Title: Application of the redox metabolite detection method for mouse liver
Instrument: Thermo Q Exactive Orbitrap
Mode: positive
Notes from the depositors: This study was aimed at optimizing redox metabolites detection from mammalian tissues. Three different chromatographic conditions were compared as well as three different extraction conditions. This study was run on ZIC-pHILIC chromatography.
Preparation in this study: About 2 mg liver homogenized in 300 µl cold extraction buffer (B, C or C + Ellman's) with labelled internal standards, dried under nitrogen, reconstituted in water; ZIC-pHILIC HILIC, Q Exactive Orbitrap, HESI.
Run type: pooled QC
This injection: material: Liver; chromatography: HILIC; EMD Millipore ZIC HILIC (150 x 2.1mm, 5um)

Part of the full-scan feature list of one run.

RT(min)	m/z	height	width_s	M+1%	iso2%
20.69	139.018	5.4e4	9	-	-
20.69	760.638	3.9e4	24	-	-
20.69	782.618	2.9e4	38	-	-
20.69	700.636	2.9e4	33	-	-
20.69	508.666	2.6e4	26	-	-
20.69	555.658	2.2e4	17	-	-
20.71	388.755	2.9e4	39	-	-
20.71	526.689	2.3e4	21	-	-
20.74	254.865	6.5e4	42	-	-
20.76	332.789	5.2e4	44	-	-
20.76	525.690	2.4e4	21	-	-
20.76	215.104	2.4e4	8	-	-
20.76	148.061	2.1e4	57	-	-
20.79	660.610	2.3e4	6	-	-
20.79	200.165	2.2e4	11	-	-
20.81	171.102	2.8e4	21	-	-
20.84	98.984	5.3e4	11	-	-
20.86	478.715	2.6e4	18	-	-
